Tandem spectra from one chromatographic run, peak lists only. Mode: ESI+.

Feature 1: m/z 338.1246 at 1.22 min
150.077   100.0
151.074   20.1
151.080   71.7

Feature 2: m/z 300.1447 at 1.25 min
150.077   100.0
151.074   17.6
151.080   71.7

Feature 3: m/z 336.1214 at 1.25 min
150.077   100.0
151.074   15.1
151.080   67.6

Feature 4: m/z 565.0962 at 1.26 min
148.810   5.0
283.050   6.4
321.006   100.0

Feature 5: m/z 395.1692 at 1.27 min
150.077   100.0
151.074   11.9
151.080   50.1

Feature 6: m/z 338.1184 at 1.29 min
150.077   100.0
151.074   19.8
151.081   77.1

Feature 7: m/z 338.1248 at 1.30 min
150.077   100.0
151.074   20.5
151.080   76.0

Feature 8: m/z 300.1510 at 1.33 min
136.940   7.1
150.077   100.0
151.074   20.4
151.080   79.5

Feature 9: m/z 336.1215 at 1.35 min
150.077   100.0
151.074   16.8
151.080   66.1

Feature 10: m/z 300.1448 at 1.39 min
136.940   19.3
150.077   100.0
151.074   20.3
151.080   78.9

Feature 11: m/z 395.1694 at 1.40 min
112.896   27.1
150.077   100.0
151.074   16.5
151.080   45.5
216.256   4.7
269.863   5.3
288.026   4.8

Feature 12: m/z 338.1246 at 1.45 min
150.077   100.0
151.074   17.1
151.081   74.8
299.061   5.6

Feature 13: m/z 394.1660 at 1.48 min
56.085   4.0
150.077   100.0
232.075   5.0
259.086   5.5
287.083   4.5
304.093   8.0
349.081   6.9
350.098   60.3

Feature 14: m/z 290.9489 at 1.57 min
78.956   23.0
105.931   6.2
158.943   100.0
218.964   23.8
228.285   6.9
258.181   5.1

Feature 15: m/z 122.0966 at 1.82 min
77.039   6.6
79.054   13.5
95.049   11.4
103.054   12.5
105.070   100.0

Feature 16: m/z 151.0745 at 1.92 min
54.991   12.0
76.894   13.0
88.021   10.7
94.040   13.0
109.046   16.6
124.070   32.3
134.054   27.1
141.882   12.4
151.074   100.0

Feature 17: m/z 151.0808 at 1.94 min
88.050   4.5
95.881   3.9
96.056   4.5
97.059   4.8
110.054   5.6
124.070   9.8
134.054   12.1
151.080   100.0

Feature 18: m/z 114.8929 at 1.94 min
69.070   66.3
72.081   58.7
74.096   26.4
75.083   28.9
79.054   100.0
96.081   64.6

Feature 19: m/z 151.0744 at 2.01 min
53.033   16.7
96.931   15.7
124.070   30.3
134.054   32.8
145.981   15.5
151.074   100.0

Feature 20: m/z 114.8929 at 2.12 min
55.006   25.9
69.070   40.9
72.081   74.3
74.060   42.6
79.054   100.0
96.081   51.3
97.065   25.3
114.893   33.9

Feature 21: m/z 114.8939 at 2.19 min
52.901   28.8
69.070   40.1
70.065   28.1
72.081   100.0
74.096   66.4
79.054   96.1
83.064   29.8
96.081   45.9

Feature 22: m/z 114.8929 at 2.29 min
59.060   33.7
69.070   45.9
72.081   59.5
79.054   100.0
83.047   27.3
96.080   39.2
112.027   33.5
114.893   45.0

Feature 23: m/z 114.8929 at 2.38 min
69.070   35.1
72.081   50.9
74.060   28.9
74.096   78.6
79.054   84.7
96.081   100.0
108.880   28.1

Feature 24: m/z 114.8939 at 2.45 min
69.070   25.9
72.081   46.4
74.096   100.0
79.054   81.3
96.080   38.8

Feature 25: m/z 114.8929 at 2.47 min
68.081   28.6
69.070   41.1
72.081   51.9
74.060   38.0
74.096   84.5
79.054   100.0
81.115   25.4
83.016   30.7
86.081   32.0
96.081   85.2
104.990   28.6

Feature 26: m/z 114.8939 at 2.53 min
61.895   29.3
69.070   32.8
72.081   67.7
74.096   55.9
79.054   100.0
96.081   73.5
97.064   35.3

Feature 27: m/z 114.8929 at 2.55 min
69.070   31.7
72.081   60.7
79.054   100.0
79.057   27.2
94.058   29.4
96.081   63.1

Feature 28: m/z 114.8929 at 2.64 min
55.057   25.2
55.942   25.0
64.097   26.1
69.070   32.7
72.081   60.3
79.054   100.0
96.081   64.7
112.101   25.2

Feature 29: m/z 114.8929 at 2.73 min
69.070   30.8
72.081   79.6
74.096   27.1
79.054   100.0
96.081   38.8

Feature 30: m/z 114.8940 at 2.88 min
69.070   29.2
72.081   100.0
74.096   37.0
79.054   75.7
96.081   59.7

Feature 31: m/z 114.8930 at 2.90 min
72.081   86.3
79.054   97.7
96.081   100.0
105.046   40.9
114.893   51.7

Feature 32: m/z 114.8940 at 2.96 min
69.070   29.4
70.065   25.9
72.080   72.7
74.096   32.2
79.054   100.0
96.081   55.5
97.064   27.3
114.892   31.0

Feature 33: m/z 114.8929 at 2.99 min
52.026   34.8
69.070   46.3
72.081   72.1
73.905   28.9
79.054   100.0
96.081   61.0

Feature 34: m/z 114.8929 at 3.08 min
50.921   28.1
69.070   33.7
72.080   87.8
79.054   100.0
96.081   53.5
114.893   39.5

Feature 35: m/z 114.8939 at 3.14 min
60.886   27.0
69.070   75.2
72.081   100.0
72.966   26.0
74.032   25.6
79.054   95.8
80.032   26.5
93.900   33.4
96.081   62.2
97.065   28.3
114.894   30.0

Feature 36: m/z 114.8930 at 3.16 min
72.081   84.0
79.054   88.3
96.081   100.0

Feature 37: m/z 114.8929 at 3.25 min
52.048   26.7
52.990   32.0
53.894   31.5
61.089   26.5
69.070   46.3
72.081   100.0
74.060   45.1
74.096   31.8
75.027   29.3
79.054   78.2
83.971   29.7
87.104   27.5
94.908   31.0
96.081   71.1
97.084   31.5
114.893   44.9

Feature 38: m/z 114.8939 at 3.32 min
69.070   62.7
72.081   99.0
79.054   100.0
94.991   29.6
96.081   79.8

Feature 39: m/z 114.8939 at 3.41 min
72.081   100.0
74.060   28.1
74.096   38.3
79.054   79.3
96.081   71.8

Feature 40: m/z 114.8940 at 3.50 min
72.081   52.6
79.054   100.0
88.023   27.9
96.081   55.6
114.893   32.2

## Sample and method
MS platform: Thermo Fusion
Sample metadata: material: metabolite standards; method: positive ion mode; run type: standard
Data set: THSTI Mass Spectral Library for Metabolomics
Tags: metabolomics, standards
Repository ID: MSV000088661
